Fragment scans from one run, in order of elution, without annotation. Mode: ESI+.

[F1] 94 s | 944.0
> 33 %: m/z 944.0
≤ 8 %: m/z 266.0, 299.6, 330.5, 353.4, 381.4, 420.4, 433.5, 463.1, 482.1, 540.9, 566.0, 622.0, 729.9, 752.6, 778.4, 791.1, 822.1, 829.1, 864.1, 902.0, 906.6, 922.0, 941.5, 941.5, 942.4, 944.3

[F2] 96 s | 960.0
> 33 %: m/z 960.0
8–33 %: m/z 958.0
≤ 8 %: m/z 347.8, 371.0, 434.9, 464.4, 484.4, 620.7, 747.9, 763.8, 795.0, 796.6, 820.7, 848.9, 870.1, 902.0, 922.0, 948.5

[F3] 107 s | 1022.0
> 33 %: m/z 944.0
8–33 %: m/z 79.4, 442.5, 519.5, 526.5, 528.5, 529.0, 559.5, 571.0, 945.0
≤ 8 %: m/z 104.1, 129.0, 377.5, 453.5, 520.0, 525.3, 526.5, 550.9, 558.5, 580.0, 697.9, 771.2, 779.1, 836.9, 838.2, 860.7, 878.5, 896.6, 900.2, 915.9, 918.1, 939.9, 946.0, 947.0

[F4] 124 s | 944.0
> 33 %: m/z 944.0
≤ 8 %: m/z 186.1, 291.2, 321.5, 404.3, 447.1, 464.4, 484.5, 577.2, 586.8, 637.6, 656.8, 658.0, 696.2, 789.2, 790.0, 848.9, 852.0, 866.3, 868.1, 868.6, 882.6, 883.5, 886.8, 941.0, 941.2

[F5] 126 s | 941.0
> 33 %: m/z 394.3, 433.5, 457.0, 480.5, 508.8, 724.3, 832.3, 867.8, 880.0, 941.0

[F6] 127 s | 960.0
> 33 %: m/z 960.0
8–33 %: m/z 361.3, 374.4, 958.0
≤ 8 %: m/z 151.9, 319.2, 341.9, 357.8, 385.6, 489.5, 497.1, 642.1, 726.2, 797.4, 821.8, 832.8, 833.3, 856.4, 895.2, 902.4, 922.0, 941.0

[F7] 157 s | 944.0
> 33 %: m/z 944.0
8–33 %: m/z 941.0
≤ 8 %: m/z 434.0, 462.5, 687.3, 744.8, 901.0

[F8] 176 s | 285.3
> 33 %: m/z 205.1
8–33 %: m/z 178.1, 206.1, 209.1, 243.2, 285.3
≤ 8 %: m/z 116.3, 132.5, 143.1, 161.0, 168.1, 173.2, 173.6, 179.1, 180.1, 185.1, 186.1, 203.2, 207.1, 207.1, 210.2, 220.2, 236.1, 237.2, 252.7, 262.1, 265.2, 266.1, 281.2, 282.9, 283.0, 283.1, 283.3, 285.1, 285.2, 285.2

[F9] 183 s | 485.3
> 33 %: m/z 412.3, 413.3, 430.3, 466.3, 467.3, 470.3
8–33 %: m/z 133.1, 137.0, 149.1, 150.1, 158.1, 191.2, 196.1, 199.2, 215.3, 237.1, 281.2, 286.6, 289.0, 295.2, 300.6, 319.2, 320.2, 330.2, 335.1, 338.3, 345.6, 357.5, 442.5, 448.3, 463.6, 467.3, 474.4, 476.5, 485.2, 485.3

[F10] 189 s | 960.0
> 33 %: m/z 960.0
8–33 %: m/z 958.0
≤ 8 %: m/z 135.0, 189.1, 279.1, 289.1, 322.1, 331.1, 349.1, 383.1, 411.2, 413.3, 439.1, 459.2, 461.0, 527.1, 551.1, 570.9, 583.4, 717.7, 794.0, 800.9, 801.2, 807.9, 842.0, 846.2, 864.1, 874.2, 875.6, 892.2, 900.5, 940.7, 944.8, 946.7, 950.5, 960.1

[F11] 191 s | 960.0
> 33 %: m/z 960.0
8–33 %: m/z 131.8, 211.9, 301.4, 308.2, 365.0, 399.1, 566.0, 772.9, 811.7, 847.9, 863.7, 873.3, 880.7, 888.4, 899.3, 958.0, 958.4
≤ 8 %: m/z 135.0, 136.1, 207.1, 275.2, 301.1, 324.6, 339.0, 479.2, 712.1, 767.0, 860.1, 868.1, 869.2, 873.7, 884.4, 912.7, 920.5, 927.4

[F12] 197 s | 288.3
> 33 %: m/z 288.3
8–33 %: m/z 158.1, 169.1, 185.1, 191.6, 207.1, 224.1, 229.1, 244.3, 247.1, 251.1, 275.0, 278.1, 286.3, 286.3
≤ 8 %: m/z 79.8, 91.0, 116.1, 122.1, 144.1, 146.1, 171.1, 176.2, 177.1, 183.1, 186.6, 189.1, 193.0, 209.1, 215.2, 226.4, 230.1, 231.0, 249.1, 258.6, 273.2

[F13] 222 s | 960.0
> 33 %: m/z 960.0
8–33 %: m/z 101.0, 958.0
≤ 8 %: m/z 155.0, 159.0, 179.0, 301.2, 312.0, 412.4, 473.2, 594.8, 610.8, 644.0, 670.7, 721.1, 722.9, 753.5, 777.3, 792.5, 805.9, 821.3, 824.1, 832.7, 843.9, 860.4, 867.7, 885.2, 891.3, 906.4, 917.9, 941.0, 941.5, 957.4, 957.9, 959.8

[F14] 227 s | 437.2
> 33 %: m/z 437.2
≤ 8 %: m/z 53.0, 131.1, 187.1, 220.1, 238.1, 243.0, 244.2, 245.0, 249.2, 297.0, 300.8, 313.2, 315.2, 321.3, 327.1, 331.4, 334.9, 339.0, 342.7, 345.0, 350.9, 354.0, 354.2, 360.9, 369.3, 370.9, 376.9, 380.7, 382.1, 396.1, 402.2, 418.2, 434.2, 435.2

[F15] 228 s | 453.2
> 33 %: m/z 453.2
≤ 8 %: m/z 108.0, 111.5, 137.1, 156.1, 164.0, 180.1, 183.1, 191.1, 197.0, 218.1, 221.1, 239.1, 273.1, 275.2, 305.2, 318.9, 328.9, 330.5, 344.6, 347.1, 348.6, 349.9, 356.1, 357.7, 374.2, 381.0, 387.0, 388.7, 410.9, 413.1, 413.3, 414.3, 435.4, 439.2, 453.2

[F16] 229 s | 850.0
> 33 %: m/z 437.2, 850.1
8–33 %: m/z 364.6, 370.7, 435.9, 438.2, 489.9, 590.0, 640.5, 752.4, 808.0, 809.0
≤ 8 %: m/z 182.5, 227.0, 301.2, 378.8, 411.9, 416.9, 424.2, 425.1, 476.0, 523.9, 543.1, 555.2, 561.8, 573.7, 614.0, 657.1, 673.3, 676.0, 676.5, 713.3, 795.9, 809.1, 830.6, 848.3

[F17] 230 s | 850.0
> 33 %: m/z 437.2
8–33 %: m/z 438.2, 808.0, 809.0, 850.0
≤ 8 %: m/z 287.2, 301.2, 344.7, 386.5, 436.0, 436.5, 437.1, 439.2, 472.0, 492.0, 676.0, 755.0, 808.1, 810.4, 847.9, 848.4

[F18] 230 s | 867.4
> 33 %: m/z 453.2
8–33 %: m/z 454.2, 455.2
≤ 8 %: m/z 171.1, 226.9, 250.9, 260.2, 287.2, 351.9, 360.6, 420.8, 437.2, 438.2, 456.1, 499.2, 502.8, 551.2, 596.9, 597.3, 738.0, 785.0, 792.1, 800.7, 805.6, 808.1, 865.5

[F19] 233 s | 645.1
> 33 %: m/z 645.1
8–33 %: m/z 222.0, 410.1, 412.1, 609.1, 611.1
≤ 8 %: m/z 140.1, 211.1, 226.1, 226.9, 308.1, 332.4, 366.1, 367.1, 398.1, 411.1, 413.1, 454.3, 487.9, 493.1, 494.9, 523.8, 531.1, 534.4, 539.1, 539.3, 554.8, 566.0, 567.1, 581.3, 610.1, 612.1, 629.3, 642.3, 643.3, 645.3

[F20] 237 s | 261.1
> 33 %: m/z 261.1
8–33 %: m/z 205.1, 209.8, 259.3
≤ 8 %: m/z 105.1, 108.0, 118.0, 121.5, 122.5, 128.1, 128.8, 147.1, 159.0, 160.9, 180.0, 182.0, 184.0, 185.1, 191.2, 197.9, 198.0, 206.1, 218.0, 218.9, 219.1, 219.9, 221.2, 223.1, 225.0, 226.2, 236.4, 241.0, 241.1, 259.1, 259.1, 261.2

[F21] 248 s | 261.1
> 33 %: m/z 261.1
8–33 %: m/z 130.1, 180.0, 227.0, 259.1, 259.3, 261.2
≤ 8 %: m/z 45.3, 48.7, 105.5, 128.9, 135.1, 149.0, 163.0, 177.1, 180.9, 181.0, 181.1, 182.9, 184.0, 198.0, 207.1, 213.1, 215.1, 218.9, 219.0, 221.1, 258.3, 259.2

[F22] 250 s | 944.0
> 33 %: m/z 944.0
≤ 8 %: m/z 145.0, 227.6, 266.0, 271.0, 341.1, 353.1, 359.5, 412.3, 441.3, 513.2, 551.3, 623.8, 642.7, 645.3, 728.8, 731.7, 745.8, 753.1, 792.6, 796.3, 796.3, 808.8, 809.3, 815.3, 818.4, 824.1, 848.6, 848.8, 850.3, 852.3, 855.1, 877.2, 884.7, 920.9, 937.8

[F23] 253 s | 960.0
> 33 %: m/z 960.0
≤ 8 %: m/z 129.0, 227.0, 250.5, 282.9, 301.2, 405.0, 431.1, 437.2, 469.8, 641.3, 645.8, 655.2, 677.2, 703.8, 713.1, 750.2, 771.8, 812.0, 822.9, 831.4, 835.8, 836.4, 840.2, 848.6, 865.9, 874.6, 893.1, 900.3, 900.8, 903.8, 909.6, 941.2, 950.1, 958.0, 960.1

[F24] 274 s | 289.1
> 33 %: m/z 253.1, 289.1
8–33 %: m/z 107.5, 178.1, 254.1, 255.1, 259.0, 273.2, 287.3, 289.2, 289.2
≤ 8 %: m/z 65.9, 116.1, 129.0, 140.1, 146.0, 146.1, 158.1, 159.0, 195.9, 207.2, 212.9, 220.9, 228.0, 240.9, 241.1, 248.2, 253.1, 255.7, 256.1, 265.1, 273.2, 274.2, 287.1

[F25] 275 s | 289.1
> 33 %: m/z 253.1
8–33 %: m/z 255.1, 289.1
≤ 8 %: m/z 60.5, 114.1, 125.4, 143.1, 146.0, 158.1, 160.9, 161.1, 175.9, 179.6, 180.0, 191.2, 195.1, 204.9, 206.3, 217.1, 218.9, 220.0, 247.1, 252.1, 253.2, 253.2, 254.1, 262.9, 264.9, 269.3, 272.1, 273.2, 287.1, 287.2, 287.3, 289.1, 289.2

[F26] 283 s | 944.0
> 33 %: m/z 944.0
≤ 8 %: m/z 227.0, 315.2, 355.4, 365.2, 371.2, 389.8, 430.0, 581.1, 595.3, 638.4, 703.7, 720.8, 734.5, 770.1, 790.7, 798.8, 826.2, 839.7, 860.0, 862.0, 863.2, 868.4, 878.9, 879.4, 893.2, 902.4, 912.0, 915.4, 917.3, 943.9, 944.3

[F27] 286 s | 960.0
> 33 %: m/z 960.0
8–33 %: m/z 137.0, 459.3, 958.0, 960.1
≤ 8 %: m/z 107.6, 291.2, 337.2, 376.0, 413.3, 423.4, 433.5, 447.9, 447.9, 449.2, 597.3, 607.1, 643.1, 687.7, 748.7, 780.2, 810.6, 835.5, 836.7, 855.5, 867.4, 867.7, 884.4, 888.7, 912.4, 917.9, 940.6, 944.6, 957.6, 957.8, 958.3

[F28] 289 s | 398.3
> 33 %: m/z 398.3
8–33 %: m/z 153.0, 182.1, 319.2, 382.5
≤ 8 %: m/z 107.0, 161.1, 209.1, 215.9, 217.9, 235.6, 281.4, 287.2, 301.2, 318.0, 321.8, 328.1, 357.0, 357.1, 384.2, 398.3

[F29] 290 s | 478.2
> 33 %: m/z 478.2
≤ 8 %: m/z 137.1, 153.1, 178.1, 202.0, 205.1, 215.0, 226.9, 228.1, 248.9, 250.2, 273.1, 276.2, 283.9, 293.6, 295.3, 327.9, 330.9, 351.1, 365.5, 371.2, 372.7, 376.2, 394.2, 394.7, 395.0, 396.1, 403.3, 428.6, 439.0, 440.4, 441.2, 442.2, 447.1, 476.3, 476.3

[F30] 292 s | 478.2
> 33 %: m/z 478.2
≤ 8 %: m/z 194.9, 205.1, 211.1, 227.0, 239.1, 250.2, 265.0, 266.2, 271.0, 286.9, 288.9, 289.2, 293.9, 336.8, 346.1, 360.9, 363.3, 365.1, 392.2, 395.7, 410.2, 413.3, 414.2, 415.1, 430.3, 436.2, 451.2, 454.0, 456.2, 458.0, 461.2, 476.3, 476.4, 478.2, 478.3

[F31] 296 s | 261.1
> 33 %: m/z 261.1
8–33 %: m/z 137.1, 139.0, 144.0, 187.0, 198.0, 199.1, 203.6, 218.9, 221.0, 232.6, 235.6, 259.2, 259.3, 261.1
≤ 8 %: m/z 113.1, 163.0, 170.0, 180.0, 181.0, 181.1, 209.0, 215.1, 219.1, 229.1, 231.9, 236.1, 244.0, 244.9, 259.1, 259.2

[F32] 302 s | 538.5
> 33 %: m/z 480.5, 489.5, 498.5
8–33 %: m/z 302.2, 314.0, 359.1, 463.0, 470.5, 481.0, 490.0, 499.0, 501.0, 502.2, 507.5, 508.0, 510.0, 519.5, 519.5, 528.5, 536.2
≤ 8 %: m/z 156.0, 212.1, 246.0, 269.0, 299.0, 325.3, 332.9, 378.2, 423.5, 434.5, 442.5, 463.5, 489.6, 511.0, 519.0, 536.8

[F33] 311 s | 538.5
> 33 %: m/z 480.5, 489.5, 498.5
8–33 %: m/z 289.5, 340.3, 361.9, 369.0, 403.7, 417.8, 424.5, 425.5, 445.9, 459.0, 479.1, 481.0, 496.9, 498.6, 499.0, 501.0, 501.6, 504.0, 507.3, 507.5, 510.0, 510.5, 516.1, 519.5, 523.3, 528.5, 536.3, 538.2
≤ 8 %: m/z 151.1, 190.9, 477.8, 489.7, 490.0

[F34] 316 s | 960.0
> 33 %: m/z 960.0
≤ 8 %: m/z 380.0, 386.0, 433.1, 486.9, 501.5, 521.8, 531.1, 537.3, 544.3, 563.9, 577.1, 648.3, 651.7, 676.4, 687.2, 695.6, 758.8, 768.6, 793.7, 815.3, 818.4, 823.3, 846.8, 854.8, 863.2, 873.4, 875.9, 878.9, 899.4, 915.4, 921.8, 931.7, 932.4, 957.8, 958.5

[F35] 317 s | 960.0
> 33 %: m/z 960.0
8–33 %: m/z 958.0
≤ 8 %: m/z 226.9, 371.2, 394.8, 423.2, 435.2, 546.3, 576.8, 584.3, 600.7, 652.6, 676.5, 693.2, 718.7, 731.3, 759.2, 775.6, 789.7, 831.0, 854.7, 857.4, 859.8, 894.6, 896.8, 898.0, 901.4, 918.3, 941.1, 960.2

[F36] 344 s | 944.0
> 33 %: m/z 944.0
≤ 8 %: m/z 132.1, 141.1, 266.0, 334.2, 429.3, 458.2, 468.8, 499.1, 504.0, 559.8, 679.3, 711.3, 726.9, 794.7, 796.2, 797.7, 802.6, 803.9, 814.8, 816.3, 819.1, 820.8, 829.2, 832.6, 844.7, 860.7, 866.6, 867.1, 867.3, 876.8, 881.9, 883.7, 899.5, 901.3, 944.1

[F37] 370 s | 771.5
> 33 %: m/z 771.5
≤ 8 %: m/z 171.1, 209.0, 213.0, 226.9, 243.9, 258.0, 265.2, 295.9, 342.9, 430.9, 437.2, 447.3, 497.9, 543.9, 544.8, 566.9, 574.2, 578.8, 619.1, 633.1, 665.0, 666.7, 674.3, 677.4, 680.9, 682.4, 689.9, 705.5, 709.3, 722.8, 750.5, 767.5, 769.3, 771.3, 771.8

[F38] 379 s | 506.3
> 33 %: m/z 506.3
8–33 %: m/z 164.1, 167.1, 192.1
≤ 8 %: m/z 105.1, 111.0, 113.1, 135.1, 137.1, 139.1, 165.1, 183.1, 186.9, 188.1, 194.1, 197.1, 215.1, 292.2, 310.3, 322.8, 329.2, 363.9, 366.2, 373.9, 396.4, 398.3, 424.4, 434.2, 434.5, 435.2, 443.3, 449.8, 463.0, 478.3, 503.2, 504.2

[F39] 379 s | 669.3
> 33 %: m/z 582.2, 583.3, 669.3
8–33 %: m/z 136.0, 227.0, 253.1, 413.3, 424.9, 433.2, 490.2, 503.2, 511.2, 511.3, 533.2, 537.2, 539.2, 550.2, 553.2, 554.3, 555.3, 565.2, 567.2, 609.2, 669.4
≤ 8 %: m/z 167.0, 249.1, 386.9, 427.2, 479.8, 502.8, 513.8, 515.9, 524.2, 537.2, 581.2, 667.2

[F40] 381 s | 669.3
> 33 %: m/z 669.3
8–33 %: m/z 553.3, 567.2, 568.2, 582.2, 583.2
≤ 8 %: m/z 74.2, 267.0, 289.2, 343.2, 356.1, 423.9, 453.2, 476.2, 479.5, 500.8, 516.8, 532.0, 533.2, 534.9, 539.3, 540.2, 554.2, 561.4, 566.2, 584.3, 589.7, 595.0, 595.2, 600.8, 611.9, 654.2, 657.2, 665.4, 667.2, 669.1

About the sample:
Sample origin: Cyanobacteria
MS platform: maXis
Preparation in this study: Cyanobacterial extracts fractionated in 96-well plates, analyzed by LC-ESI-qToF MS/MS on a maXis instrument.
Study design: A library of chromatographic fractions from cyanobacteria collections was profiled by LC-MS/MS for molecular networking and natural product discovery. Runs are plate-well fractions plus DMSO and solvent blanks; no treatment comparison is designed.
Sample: method: LC-ESI-qToF MS/MS, maXis
Project: Cyanobacteria
